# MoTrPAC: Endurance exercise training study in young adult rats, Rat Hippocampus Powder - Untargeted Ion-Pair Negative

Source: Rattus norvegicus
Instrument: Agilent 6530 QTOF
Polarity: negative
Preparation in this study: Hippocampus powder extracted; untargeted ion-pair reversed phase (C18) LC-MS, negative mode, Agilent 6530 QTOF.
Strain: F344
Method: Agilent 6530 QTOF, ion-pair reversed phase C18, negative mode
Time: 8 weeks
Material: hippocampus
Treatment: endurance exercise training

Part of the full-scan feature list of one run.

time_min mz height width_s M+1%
14.98 558.253 1.3e3 7 -
14.98 772.245 1.2e3 6 -
14.98 112.978 1.2e3 7 -
14.98 1054.131 1.2e3 7 -
14.98 143.981 1.2e3 8 -
14.98 1074.237 1.1e3 5 -
14.98 807.450 1.1e3 6 -
14.98 588.288 1.0e3 6 -
15.00 570.244 3.5e3 6 -
15.00 861.191 2.3e3 5 -
15.00 769.269 1.9e3 6 63
15.00 942.035 1.9e3 4 -
15.00 826.725 1.8e3 5 -
15.00 1010.069 1.6e3 6 -
15.00 1031.135 1.2e3 5 -
15.00 854.240 1.2e3 7 -
15.00 542.262 1.1e3 8 -
15.00 746.233 1.0e3 5 -
15.00 655.214 9.5e2 6 -
15.00 970.162 9.1e2 6 -
15.00 855.444 8.9e2 5 -
15.05 1030.208 2.5e3 4 -
15.05 362.237 2.3e3 4 -
15.05 627.352 2.1e3 4 -
15.05 755.212 2.1e3 3 -
15.05 1115.188 1.9e3 7 -
15.05 421.203 1.7e3 7 -
15.05 882.534 1.7e3 7 -
15.05 665.095 1.5e3 4 -
15.05 502.293 1.4e3 17 -
15.05 727.377 1.2e3 12 -
15.05 823.615 1.2e3 22 -
15.05 543.306 1.1e3 4 -
15.05 1188.983 1.1e3 7 -
15.05 738.211 1.1e3 9 -
15.05 949.167 1.0e3 4 -
15.05 468.284 9.2e2 12 -
15.07 682.284 3.5e3 7 -
15.07 568.256 3.3e3 4 -
15.07 911.764 2.8e3 15 -
15.07 594.134 2.3e3 9 -
15.07 679.307 2.1e3 5 -
15.07 671.350 1.8e3 8 52
15.07 764.087 1.8e3 11 -
15.07 767.262 1.7e3 7 -
15.07 852.238 1.5e3 4 -
15.07 565.277 1.3e3 4 -
15.07 579.349 1.3e3 4 -
15.07 491.326 1.2e3 10 -
15.07 961.491 1.2e3 6 -
15.07 1103.999 1.2e3 10 -
15.07 316.921 1.2e3 10 -
15.07 683.296 1.2e3 5 -
15.07 657.337 9.3e2 4 -
15.07 580.117 8.9e2 4 -
15.08 496.313 3.4e3 15 -
15.08 405.261 2.9e3 6 -
15.08 509.156 2.9e3 10 -
15.08 679.111 2.7e3 10 -
15.08 975.498 2.5e3 6 -
15.08 1166.696 2.4e3 14 -
15.08 647.322 2.3e3 7 -
15.08 571.854 1.8e3 14 -
15.08 849.066 1.7e3 11 39
15.08 681.300 1.6e3 4 -
15.08 342.265 1.5e3 7 -
15.08 307.195 1.5e3 6 -
15.08 493.338 1.5e3 17 -
15.08 1019.022 1.4e3 11 -
15.08 297.154 1.4e3 10 -
15.08 934.044 1.3e3 10 -
15.08 561.356 9.2e2 13 -
15.08 632.281 8.8e2 10 -
15.10 575.374 1.8e3 20 -
15.10 130.944 1.6e3 13 -
15.10 569.318 1.3e3 8 -
15.10 495.299 1.2e3 18 -
15.10 1038.018 1.0e3 15 -
15.10 1122.997 9.5e2 14 -
15.10 730.395 9.3e2 8 -
15.12 606.279 3.9e3 5 -
15.12 566.298 1.0e3 8 -
15.13 628.313 1.3e3 6 -
15.13 711.327 1.1e3 8 -
15.15 679.247 3.6e3 6 27
15.15 607.263 3.6e3 6 -
15.15 591.292 2.9e3 8 -
15.15 1052.652 2.9e3 6 -
15.15 834.532 2.1e3 7 84
15.15 934.178 2.0e3 9 -
15.15 573.420 1.9e3 7 -
15.15 629.243 1.9e3 9 -
15.15 367.230 1.2e3 20 -
15.15 471.265 1.0e3 23 -
15.18 826.786 3.0e3 14 -
15.18 996.741 2.8e3 14 -
15.18 764.223 2.7e3 6 -
15.18 849.202 2.2e3 8 -
15.18 475.328 1.5e3 15 -
15.18 729.393 1.3e3 10 -
15.20 470.263 2.9e3 15 -
15.20 741.809 2.6e3 14 -
15.20 743.411 2.0e3 6 -
15.20 425.257 1.9e3 6 -
15.20 401.900 1.4e3 13 -
15.20 1141.139 1.3e3 4 -
15.20 469.029 1.2e3 15 -
15.20 730.310 1.1e3 5 -
15.20 694.389 1.1e3 5 -
15.20 946.354 1.0e3 4 -
15.22 527.336 4.0e3 5 -
15.22 924.369 3.3e3 5 43
15.22 656.831 2.5e3 14 -
15.22 1081.717 2.4e3 14 -
15.22 570.331 2.1e3 22 -
15.22 432.216 1.9e3 8 -
15.22 733.225 1.6e3 5 -
15.22 486.876 1.3e3 13 -
15.22 611.271 1.2e3 14 -
15.22 549.320 1.2e3 6 -
15.22 718.415 1.2e3 15 -
15.22 1056.163 1.0e3 6 -
15.22 461.322 9.6e2 7 -
15.23 923.246 4.0e3 6 33
15.23 563.271 3.4e3 6 27
15.23 673.368 2.8e3 7 39
15.23 1008.223 2.7e3 5 45
15.23 716.257 2.6e3 5 -
15.23 1093.201 2.3e3 5 -
15.23 1178.179 2.2e3 5 -
15.23 481.330 2.2e3 7 -
15.23 670.392 2.1e3 8 46
15.23 822.611 1.9e3 22 -
15.23 648.248 1.9e3 5 -
15.23 801.233 1.8e3 6 -
15.23 971.188 1.7e3 6 -
15.23 458.350 1.6e3 7 -
15.23 772.366 1.6e3 5 -
15.23 513.311 1.3e3 6 -
15.23 747.346 1.1e3 5 -
15.23 758.348 1.0e3 4 -
15.23 554.006 9.9e2 30 -
15.23 540.348 9.4e2 4 -
15.23 566.101 9.2e2 6 -
15.23 461.366 9.2e2 5 -
15.25 665.340 4.1e3 7 -
15.25 684.408 3.5e3 8 28
15.25 631.334 2.0e3 15 -
15.25 543.326 1.9e3 7 -
15.25 628.360 1.7e3 8 -
15.25 707.211 1.6e3 6 -
15.25 1104.678 1.3e3 5 -
15.25 652.383 1.3e3 8 45
15.25 112.986 1.2e3 20 -
15.25 494.331 1.2e3 11 -
15.25 760.427 1.2e3 5 -
15.25 566.347 1.1e3 9 -
15.27 1004.336 4.0e3 7 42
15.27 534.282 3.2e3 6 -
15.27 723.383 1.5e3 11 -
15.27 1126.610 1.1e3 7 -
15.27 792.189 1.0e3 5 -
15.27 720.410 1.0e3 12 -
15.28 1032.587 3.4e3 6 43
15.28 622.232 2.5e3 6 -
15.28 950.387 2.4e3 7 -
15.28 528.474 2.1e3 11 37
15.28 1019.649 1.9e3 7 60
15.28 1023.644 1.7e3 11 45
15.28 1041.631 1.3e3 7 -
15.28 1117.562 1.2e3 7 51
15.28 1022.664 1.2e3 7 -
15.28 619.261 1.0e3 6 -
15.30 718.353 3.8e3 8 45
15.30 806.304 2.6e3 9 42
15.30 540.333 2.5e3 8 37
15.30 1131.680 2.5e3 6 70
15.30 1068.188 2.2e3 10 54
15.30 970.136 2.0e3 5 -
15.30 809.283 1.8e3 13 42
15.30 820.516 1.7e3 7 46
15.30 894.257 1.6e3 8 -
15.30 891.282 1.5e3 8 -
15.30 309.207 1.3e3 9 -
15.30 605.477 1.2e3 5 -
15.30 984.215 9.8e2 17 -
15.30 772.549 9.7e2 4 -
15.30 1023.485 9.4e2 17 -
15.32 227.202 2.5e3 6 -
15.32 803.329 2.0e3 9 40
15.32 809.278 2.0e3 9 39
15.32 312.176 1.5e3 17 -
15.32 624.321 1.3e3 5 -
15.32 800.355 1.2e3 7 -
15.32 141.017 1.1e3 22 -
15.32 625.312 9.0e2 7 -
15.33 1045.666 2.3e3 7 80
15.33 807.508 1.7e3 6 -
15.33 806.501 1.4e3 10 -
15.33 608.354 1.0e3 11 -
15.33 888.307 9.9e2 9 -
15.33 982.671 9.8e2 5 -
15.35 1030.352 3.5e3 8 46
15.35 983.210 2.8e3 11 -
15.35 461.291 1.5e3 6 -
15.35 1067.648 1.3e3 6 68
15.35 1052.335 1.2e3 9 -
15.35 321.210 1.2e3 4 -
15.35 282.252 1.1e3 6 -
15.37 572.316 3.0e3 12 30
15.37 281.249 3.0e3 8 -
15.37 143.992 3.0e3 15 -
15.37 1058.606 2.2e3 8 57
15.37 1143.581 1.5e3 7 55
15.37 713.400 1.5e3 6 -
15.37 484.365 1.4e3 6 -
15.37 566.365 1.4e3 7 -
15.37 1152.627 1.1e3 8 -
15.37 827.249 1.0e3 9 -
15.38 648.250 3.5e3 9 26
15.38 733.225 2.6e3 6 -
15.38 903.182 1.6e3 9 -
15.38 818.205 1.6e3 9 -
15.38 988.159 1.3e3 8 -
15.38 742.272 9.7e2 10 -
15.38 696.398 9.0e2 13 -
15.38 562.317 8.9e2 4 -
15.40 999.641 3.8e3 6 50
15.40 613.287 3.1e3 8 25
15.40 1160.671 1.5e3 8 45
15.40 698.265 1.2e3 13 -
15.40 645.276 1.1e3 5 -
15.42 1075.693 3.0e3 7 71
15.42 747.342 2.5e3 8 32
15.42 1084.618 2.1e3 5 62
15.42 750.317 2.0e3 9 -
15.42 506.326 1.9e3 7 -
15.42 774.565 1.9e3 6 73
15.42 1101.710 1.9e3 6 81
15.42 748.550 1.6e3 6 66
15.42 729.385 1.6e3 8 54
15.42 1169.594 1.5e3 4 -
15.42 610.312 1.4e3 5 -
15.42 552.333 1.4e3 6 -
15.42 832.321 1.3e3 6 -
15.42 835.296 1.2e3 10 -
15.42 1049.499 1.1e3 9 -
15.42 491.321 1.0e3 20 -
15.42 148.970 9.9e2 10 -
15.42 381.246 9.4e2 10 -
15.43 1189.662 4.1e3 7 67
15.43 630.377 2.8e3 8 30
15.43 395.247 1.9e3 5 -
15.43 744.367 1.4e3 7 47
15.43 678.399 1.3e3 13 53
15.45 633.352 4.3e3 7 33
15.45 1178.179 3.9e3 10 -
15.45 930.581 1.5e3 5 71
15.45 1018.535 1.2e3 4 -
15.45 832.516 9.7e2 6 71
15.45 814.256 9.2e2 11 -
15.45 509.144 9.1e2 4 -
15.45 783.242 8.9e2 7 -
15.47 677.456 3.9e3 5 51
15.47 491.239 3.3e3 6 33
15.47 655.473 2.7e3 4 65
15.47 933.558 2.2e3 6 41
15.47 497.189 1.8e3 6 -
15.47 618.306 1.3e3 14 -
15.47 576.217 1.2e3 5 -
15.47 822.440 1.1e3 4 -
15.47 904.567 1.1e3 5 -
15.47 846.531 9.4e2 10 -
15.47 829.344 9.1e2 8 -
15.48 494.215 4.0e3 5 -
15.48 769.276 3.4e3 6 32
15.48 681.324 1.7e3 5 -
15.48 338.195 1.7e3 7 -
15.48 907.542 1.5e3 5 -
15.48 579.192 1.3e3 4 -
15.48 762.434 1.2e3 4 -
15.48 821.435 1.2e3 8 -
15.48 335.221 1.2e3 8 -
15.48 608.321 1.1e3 8 -
15.48 1120.670 1.1e3 6 -
15.48 566.352 1.1e3 6 -
15.48 573.244 9.5e2 5 -
15.50 854.253 3.1e3 5 21
15.50 984.153 1.8e3 7 -
15.50 1024.208 1.8e3 6 -
15.50 253.217 1.8e3 9 -
15.50 681.372 1.6e3 14 -
15.50 1179.182 1.4e3 10 -
15.50 439.276 1.3e3 4 -
15.50 1109.184 1.2e3 6 -
15.50 1194.160 1.1e3 7 -
15.50 1010.228 1.0e3 11 -
15.50 444.306 1.0e3 4 -
15.50 708.393 8.9e2 4 -
15.52 939.230 2.1e3 5 32
15.52 861.171 2.0e3 6 -
15.52 571.342 1.3e3 14 -
15.52 518.286 1.3e3 5 -
15.52 725.323 1.2e3 7 -
15.52 483.302 9.4e2 7 -
15.53 521.261 3.2e3 7 -
15.53 691.216 1.6e3 7 -
15.53 906.582 1.4e3 6 56
15.55 555.192 4.1e3 6 30
15.55 909.560 3.0e3 5 55
15.55 558.166 2.9e3 7 -
15.55 606.239 2.4e3 7 -
15.55 776.195 1.8e3 7 -
15.55 762.505 1.7e3 5 -
15.55 726.391 1.7e3 6 -
15.55 994.536 1.1e3 5 -
15.55 481.122 1.1e3 5 -
15.55 880.566 1.0e3 9 -
15.55 925.544 1.0e3 6 -
15.55 946.150 1.0e3 6 -
15.55 1031.126 9.8e2 6 -
15.55 707.390 9.0e2 15 -
15.57 485.144 4.2e3 7 -
15.57 796.437 4.0e3 6 49
15.57 549.242 3.9e3 7 26
15.57 799.411 3.8e3 6 47
15.57 558.260 3.5e3 7 28
15.57 1040.654 2.5e3 5 74
15.57 1037.678 2.5e3 5 61
15.57 637.195 1.9e3 7 -
15.57 487.141 1.9e3 5 -
15.57 883.545 1.9e3 7 77
15.57 793.463 1.7e3 5 47
15.57 884.389 1.6e3 7 63
15.57 722.172 1.5e3 5 -
15.57 558.397 9.9e2 5 -
15.58 609.278 3.0e3 7 32
15.58 631.254 2.8e3 7 -
15.58 716.234 2.3e3 7 -
15.58 634.221 2.2e3 7 -
15.58 640.170 1.7e3 6 -
15.58 643.143 1.7e3 6 -
15.58 971.864 1.7e3 11 72
15.58 541.328 1.7e3 10 -
15.58 881.415 1.6e3 6 -
15.58 801.213 1.6e3 7 -
15.58 643.235 1.1e3 7 -
15.58 1056.151 1.1e3 8 -
15.58 728.393 9.7e2 4 -
15.60 511.304 3.1e3 6 -
15.60 390.268 1.8e3 7 -
15.60 512.309 1.7e3 5 -
15.60 1049.842 9.8e2 12 85
15.62 327.196 1.7e3 27 -
15.62 609.352 1.4e3 7 -
15.62 971.171 1.0e3 7 -
15.62 735.542 9.6e2 7 -
15.63 1057.142 4.2e3 10 -
15.63 788.521 4.2e3 6 52
15.63 1142.120 3.8e3 9 32
15.63 601.418 3.8e3 6 34
15.63 1032.564 2.0e3 6 49
15.63 626.313 1.7e3 6 -
15.63 629.281 1.6e3 8 -
15.63 873.503 1.6e3 6 56
15.63 1117.543 1.5e3 6 -
15.63 983.648 1.2e3 7 -
15.63 520.313 1.1e3 11 -
15.63 486.148 1.0e3 6 -
15.63 812.586 8.8e2 17 -
15.65 925.605 2.6e3 5 48
15.65 947.585 1.8e3 5 45
15.65 546.288 1.6e3 9 -
15.67 279.234 3.3e3 7 -
15.67 571.338 2.6e3 8 -
15.67 364.210 2.2e3 7 -
15.67 361.236 1.7e3 6 33
15.67 811.596 1.4e3 13 -
15.67 572.333 1.3e3 14 -
15.68 634.338 2.3e3 10 -
15.68 446.214 1.5e3 8 -
15.68 923.524 1.4e3 22 60
15.68 1058.148 1.3e3 9 -
15.68 711.285 1.2e3 11 -
15.68 438.300 1.0e3 5 -
15.68 443.241 9.7e2 6 -
15.70 567.342 3.7e3 9 -
15.70 389.306 3.2e3 9 33
15.70 564.368 2.1e3 7 34
15.70 998.169 1.3e3 6 -
15.70 714.261 1.1e3 8 -
15.73 565.288 1.6e3 5 -
15.73 626.342 1.1e3 7 -
15.73 924.249 8.8e2 10 -
15.75 543.341 2.9e3 10 53
15.75 805.441 1.9e3 7 73
15.75 540.367 1.6e3 9 -
15.75 627.432 1.3e3 7 -
15.75 628.435 1.0e3 4 -
15.77 480.310 3.5e3 7 -
